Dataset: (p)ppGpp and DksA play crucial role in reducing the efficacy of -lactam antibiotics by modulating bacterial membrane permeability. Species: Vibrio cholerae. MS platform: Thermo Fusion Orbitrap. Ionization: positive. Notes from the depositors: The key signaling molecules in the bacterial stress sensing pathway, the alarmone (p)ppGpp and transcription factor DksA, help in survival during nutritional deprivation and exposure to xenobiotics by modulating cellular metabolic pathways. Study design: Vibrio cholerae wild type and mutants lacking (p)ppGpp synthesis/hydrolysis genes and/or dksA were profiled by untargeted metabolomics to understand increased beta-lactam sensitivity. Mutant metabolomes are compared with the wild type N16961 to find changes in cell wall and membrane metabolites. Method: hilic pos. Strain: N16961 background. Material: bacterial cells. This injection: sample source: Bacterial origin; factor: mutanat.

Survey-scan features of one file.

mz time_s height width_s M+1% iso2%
302.905 6 5.4e3 19 - -
524.544 6 5.2e3 14 - -
414.215 11 3.4e4 7 - -
434.313 11 3.4e4 9 - -
473.265 11 2.7e4 7 - -
304.300 11 1.0e4 12 - -
244.792 11 5.7e3 9 - -
416.215 11 5.7e3 18 - -
343.225 11 5.4e3 14 - -
907.423 11 5.2e3 43 - -
614.450 17 5.4e3 25 - -
273.167 19 5.6e3 35 - -
805.734 19 5.4e3 21 - -
289.237 20 6.0e3 35 - -
567.536 20 5.3e3 25 - -
481.624 22 5.5e3 19 - -
524.543 29 5.4e3 21 - -
364.342 31 6.0e3 19 - -
663.435 31 5.2e3 34 - -
264.253 33 6.0e3 48 - -
242.795 33 5.5e3 9 - -
445.120 35 6.8e3 37 - -
532.440 35 6.0e3 21 - -
123.092 36 7.3e3 30 - -
205.086 36 5.8e3 32 - -
768.307 36 5.3e3 16 - -
427.378 38 6.6e3 30 - -
819.363 38 6.4e3 23 - -
139.070 38 5.8e3 14 - -
226.159 38 5.6e3 27 - -
192.175 38 5.5e3 37 - -
235.190 38 5.4e3 28 - -
277.265 40 1.1e4 19 - -
175.133 42 1.0e4 28 - -
674.406 42 5.7e3 16 - -
136.105 42 5.3e3 44 - -
453.168 43 2.1e4 7 27 -
394.347 43 6.8e3 34 - -
388.342 45 5.7e3 28 - -
876.508 47 6.5e3 16 - -
550.629 49 5.8e3 18 - -
583.306 52 6.4e4 5 - -
663.454 52 5.6e4 7 42 -
444.299 54 6.6e4 7 - -
389.095 54 5.9e4 7 - -
364.342 54 5.4e4 7 - -
652.492 54 4.3e4 5 - -
672.343 54 3.7e4 7 - -
357.240 54 2.6e4 7 - -
347.316 54 1.1e4 5 - -
424.363 56 7.4e4 7 - -
468.390 56 5.6e4 7 - -
708.518 56 3.8e4 7 - -
769.499 56 3.6e4 9 - -
813.504 56 3.0e4 7 48 -
695.487 58 8.0e4 7 - -
805.570 58 7.3e4 7 - -
603.535 58 6.7e4 7 35 -
706.503 58 6.1e4 7 35 -
743.484 58 5.7e4 9 43 -
762.528 58 5.4e4 7 - -
777.539 58 5.2e4 9 29 -
732.518 58 4.3e4 7 - -
589.519 58 4.0e4 7 - -
391.224 58 2.2e4 12 - -
462.290 58 1.4e4 7 - -
693.470 59 7.2e4 7 - -
708.481 59 7.0e4 7 33 -
771.480 59 5.8e4 7 - -
495.441 59 3.1e4 7 - -
735.481 59 2.0e4 7 - -
690.507 61 7.7e4 5 41 -
733.442 61 7.4e4 7 45 -
731.427 61 5.8e4 7 - -
578.040 61 4.9e4 7 110 -
797.414 61 4.6e4 5 37 -
683.463 61 3.3e4 9 - -
536.166 61 2.7e4 5 - -
741.467 61 2.5e4 7 - -
504.576 61 1.8e4 7 - -
795.398 61 1.8e4 5 - -
399.244 63 7.5e4 7 - -
362.987 63 6.7e4 5 - -
664.492 63 6.2e4 9 - -
392.255 63 6.0e4 5 - -
354.337 63 4.9e4 5 - -
405.525 63 4.2e4 5 - -
540.029 63 4.2e4 5 91 -
350.326 63 3.1e4 9 - -
284.295 63 3.0e4 12 - -
438.379 65 7.0e4 5 - -
441.788 65 4.9e4 7 - -
429.228 65 4.5e4 7 - -
405.274 65 4.5e4 7 - -
445.637 65 3.7e4 9 94 -
499.269 65 3.6e4 9 - -
773.494 65 3.5e4 7 - -
353.196 65 3.5e4 7 - -
752.515 65 3.0e4 12 - -
512.415 66 7.9e4 12 - -
482.405 66 7.7e4 7 - -
526.431 66 7.5e4 7 - -
584.473 66 7.3e4 7 - -
415.314 66 6.5e4 7 - -
628.499 66 6.4e4 5 - -
570.457 66 5.8e4 5 - -
432.767 66 4.2e4 7 - -
517.349 66 3.9e4 7 - -
494.253 66 3.5e4 7 - -
331.284 66 3.4e4 7 - -
489.318 66 3.3e4 11 - -
445.293 66 2.8e4 9 - -
401.267 66 2.3e4 16 - -
429.860 68 7.8e4 7 - -
107.086 68 7.7e4 7 - -
300.290 68 6.9e4 9 - -
516.295 68 6.4e4 9 - -
431.714 68 6.3e4 7 - -
556.442 68 6.2e4 7 - -
614.483 68 6.0e4 7 - -
412.973 68 5.7e4 7 - -
658.510 68 5.6e4 7 - -
279.123 68 5.5e4 7 - -
600.468 68 5.4e4 7 - -
105.900 68 5.4e4 7 - -
417.469 68 5.3e4 7 - -
851.398 68 5.0e4 5 - -
298.274 68 4.8e4 12 - -
127.039 68 4.7e4 7 - -
672.526 68 4.6e4 7 - -
133.065 68 4.5e4 7 - -
702.535 68 4.2e4 7 - -
263.128 68 3.6e4 11 - -
118.065 68 3.6e4 7 - -
450.380 68 3.6e4 7 - -
108.184 68 3.4e4 7 - -
299.149 68 3.2e4 7 - -
716.552 68 3.1e4 7 - -
732.546 68 3.1e4 11 - -
147.065 68 2.9e4 7 - -
527.100 68 2.7e4 7 - -
746.562 68 2.6e4 12 - -
300.199 68 2.6e4 5 - -
110.628 68 2.5e4 7 - -
517.279 68 2.5e4 9 - -
435.647 68 2.0e4 7 - -
760.581 68 2.0e4 11 - -
502.280 68 1.7e4 9 - -
400.213 68 1.7e4 12 - -
110.630 68 1.5e4 7 - -
351.243 70 6.2e4 7 57 -
543.399 70 4.5e4 5 - -
686.463 70 4.2e4 5 - -
730.230 70 4.2e4 7 - -
551.144 70 3.7e4 9 - -
472.363 70 3.6e4 7 - -
526.410 70 3.4e4 7 - -
297.133 70 3.3e4 11 - -
528.295 70 3.1e4 9 - -
256.263 70 2.7e4 11 - -
637.468 70 2.6e4 5 - -
599.390 70 2.6e4 7 - -
659.482 70 2.5e4 7 - -
441.331 70 2.2e4 9 - -
447.201 72 6.5e4 9 - -
513.319 72 5.7e4 5 - -
495.308 72 5.2e4 7 - -
429.191 72 4.8e4 7 - -
431.207 72 3.7e4 7 - -
269.129 72 2.3e4 9 - -
353.223 72 2.1e4 12 - -
534.308 72 1.9e4 12 - -
703.508 72 1.8e4 11 - -
725.521 72 1.8e4 7 - -
681.493 72 1.6e4 12 - -
447.251 73 7.8e4 7 31 -
528.330 73 6.6e4 7 - -
500.298 73 6.5e4 7 - -
502.314 73 5.1e4 7 - -
139.915 73 3.4e4 7 - -
309.227 73 3.3e4 5 - -
459.249 73 3.2e4 11 - -
101.060 73 1.2e4 7 - -
271.131 73 1.2e4 7 - -
689.963 73 1.0e4 12 - -
406.785 75 7.1e4 7 38 -
345.131 75 7.1e4 7 - -
505.312 75 2.9e4 7 - -
123.080 75 1.8e4 9 - -
360.978 75 1.5e4 7 - -
332.279 77 5.5e4 7 - -
774.528 77 4.8e4 11 - -
670.468 77 4.1e4 9 - -
231.099 77 2.2e4 32 - -
748.512 79 6.4e4 9 42 -
181.027 79 3.8e4 11 - -
585.375 81 8.0e4 7 - -
678.470 81 7.1e4 5 - -
346.223 81 6.3e4 9 - -
746.497 81 3.8e4 9 - -
733.521 81 3.6e4 9 - -
680.486 81 3.3e4 9 - -
525.688 81 1.6e4 9 - -
300.202 82 7.1e4 12 - -
502.291 82 7.1e4 7 - -
584.356 82 6.6e4 5 - -
305.136 82 6.3e4 7 - -
354.337 82 6.2e4 5 - -
628.383 82 6.0e4 7 67 -
842.494 82 5.9e4 7 - -
242.284 82 5.6e4 5 - -
606.371 82 5.4e4 7 - -
390.358 82 5.4e4 7 - -
344.254 82 5.3e4 5 - -
428.277 82 5.2e4 11 - -
540.330 82 5.2e4 5 - -
504.348 82 5.0e4 5 - -
562.343 82 4.9e4 7 - -
650.396 82 4.5e4 7 - -
672.409 82 4.5e4 5 - -
694.422 82 4.3e4 5 - -
331.223 82 4.2e4 5 - -
608.386 82 4.2e4 7 - -
260.259 82 4.1e4 7 - -
652.412 82 4.0e4 5 - -
453.210 82 3.5e4 5 - -
372.274 82 3.5e4 11 - -
541.262 82 3.4e4 5 - -
409.183 82 3.3e4 7 - -
497.236 82 3.3e4 5 - -
496.304 82 3.3e4 7 - -
315.134 82 3.2e4 5 - -
419.256 82 3.2e4 7 - -
365.157 82 3.2e4 11 - -
316.176 82 2.7e4 12 - -
437.267 82 2.6e4 9 - -
285.242 82 2.5e4 18 - -
409.235 82 2.4e4 7 - -
585.288 82 2.0e4 7 - -
528.189 84 6.8e4 7 - -
556.220 84 6.7e4 7 - -
274.332 84 3.5e4 9 - -
274.232 84 3.1e4 12 - -
321.131 84 3.0e4 12 - -
540.246 84 2.1e4 7 - -
638.847 84 2.1e4 7 - -
239.149 86 4.8e4 12 - -
165.051 86 2.0e4 21 - -
385.281 86 1.9e4 12 - -
357.286 87 7.4e4 16 - -
195.123 87 6.7e4 16 - -
140.002 87 6.7e4 21 - -
249.157 87 6.6e4 14 16 -
181.028 87 6.5e4 21 - -
233.079 87 5.4e4 14 - -
146.081 87 4.4e4 9 - -
277.105 87 4.3e4 14 - -
624.481 87 4.3e4 7 - -
498.401 87 3.9e4 12 - -
272.233 87 3.6e4 18 - -
583.454 87 2.5e4 12 - -
588.410 87 2.4e4 7 - -
209.165 87 2.2e4 12 - -
158.013 87 1.6e4 16 - -
286.226 87 1.5e4 9 - -
215.223 87 1.0e4 9 - -
322.249 87 8.6e3 20 - -
345.166 87 7.1e3 18 - -
196.952 87 6.7e3 12 - -
338.688 89 3.4e4 18 - -
316.223 89 2.6e4 14 - -
679.511 89 2.6e4 9 - -
330.250 89 1.7e4 12 - -
299.094 89 1.5e4 20 - -
164.935 89 1.3e4 14 - -
310.153 89 1.2e4 12 - -
297.133 91 2.9e4 21 - -
136.062 91 2.7e4 30 - -
412.621 91 2.6e4 14 - -
244.787 91 2.1e4 16 - -
122.925 91 1.9e4 28 - -
330.239 91 1.7e4 14 - -
739.531 91 1.2e4 18 - -
396.802 91 9.5e3 9 - -
94.930 91 7.5e3 14 - -
176.875 91 5.9e3 11 - -
313.214 93 2.7e4 32 - -
394.649 93 2.6e4 16 - -
272.197 93 2.6e4 28 - -
396.647 93 2.1e4 14 - -
246.784 93 2.1e4 18 - -
318.719 93 2.1e4 16 - -
468.582 93 2.0e4 14 - -
151.097 93 2.0e4 16 - -
486.553 93 1.9e4 12 - -
134.081 93 1.8e4 12 - -
202.107 93 1.6e4 16 - -
299.198 93 1.6e4 30 - -
392.652 93 1.4e4 18 - -
792.596 93 1.3e4 12 - -
472.576 93 1.3e4 14 - -
488.551 93 1.3e4 12 - -
546.509 93 1.1e4 12 - -
560.486 93 1.1e4 12 - -
542.514 93 1.0e4 12 - -
454.605 93 9.6e3 12 - -
482.558 93 9.5e3 9 - -
378.675 93 7.3e3 12 - -
513.572 93 7.2e3 11 - -
430.244 93 7.0e3 30 - -
304.743 93 6.8e3 9 - -
721.505 93 6.8e3 14 - -
359.984 93 6.0e3 27 - -
100.076 93 5.9e3 27 - -
435.645 93 5.7e3 7 - -
202.217 93 5.5e3 7 - -
266.753 93 5.4e3 11 - -
445.120 93 5.3e3 14 - -
189.052 95 3.0e4 14 - -
320.717 95 2.8e4 18 - -
218.943 95 2.0e4 23 - -
846.443 95 1.5e4 16 51 -
287.780 95 1.5e4 14 - -
408.626 95 1.4e4 14 - -
297.058 95 1.4e4 37 - -
363.710 95 1.4e4 14 - -
544.512 95 1.3e4 14 - -
562.483 95 1.2e4 9 - -
289.777 95 1.1e4 12 - -
340.685 95 1.1e4 14 - -
236.915 95 9.8e3 14 - -
618.444 95 9.3e3 11 - -
347.736 95 7.8e3 12 - -
324.712 95 7.4e3 9 - -
220.902 95 7.4e3 12 - -
380.673 95 7.4e3 12 - -
421.668 95 7.1e3 11 - -
276.253 95 6.9e3 11 - -
526.541 95 6.9e3 11 - -
420.319 95 6.8e3 9 - -
365.707 95 6.5e3 9 - -
287.208 95 5.7e3 9 - -
336.691 96 5.2e4 16 - -
262.758 96 5.0e4 18 - -
234.917 96 3.2e4 21 - -
410.623 96 2.6e4 16 - -
138.938 96 2.5e4 32 - -
470.579 96 2.1e4 14 - -
322.714 96 1.9e4 16 - -
484.556 96 1.9e4 14 - -
868.375 96 1.7e4 11 - -
69.045 96 1.2e4 11 - -
437.194 96 1.2e4 20 - -
213.847 96 1.1e4 12 - -
120.966 96 1.0e4 16 - -
261.074 96 1.0e4 9 - -
248.781 96 9.2e3 20 - -
116.071 96 8.4e3 16 - -
79.990 96 7.9e3 16 - -
242.158 96 7.1e3 14 - -
271.806 96 7.0e3 9 - -
345.739 96 6.5e3 9 - -
620.442 96 6.4e3 9 - -
289.223 96 6.2e3 7 - -
168.123 96 6.1e3 11 - -
284.805 96 6.1e3 11 - -
116.053 96 5.8e3 30 - -
284.295 96 5.4e3 30 - -
260.761 98 4.6e4 18 - -
114.894 98 4.1e4 20 - -
334.693 98 3.1e4 18 - -
186.828 98 2.6e4 18 - -
279.111 98 2.4e4 11 - -
264.755 98 2.2e4 18 - -
159.113 98 1.9e4 21 - -
299.208 98 1.9e4 12 - -
139.915 98 1.6e4 14 - -
188.825 98 1.6e4 18 - -
96.922 98 1.6e4 20 - -
116.891 98 1.5e4 18 - -
414.618 98 1.2e4 12 - -
361.712 98 1.1e4 9 - -
558.488 98 1.0e4 12 - -
437.642 98 9.9e3 9 - -
398.644 98 9.8e3 12 - -
452.608 98 9.3e3 14 - -
251.949 98 9.0e3 11 - -
439.640 98 8.2e3 9 - -
885.457 98 7.5e3 11 - -
887.454 98 7.5e3 9 - -
269.126 98 7.0e3 7 - -
528.538 98 6.9e3 9 - -
818.359 98 6.4e3 25 - -
908.384 98 6.2e3 9 - -
402.212 98 5.9e3 11 - -
357.240 98 5.7e3 9 - -
452.322 98 5.6e3 11 - -
484.254 100 3.1e4 46 39 -
271.131 100 1.5e4 20 - -
289.141 100 1.0e4 18 - -
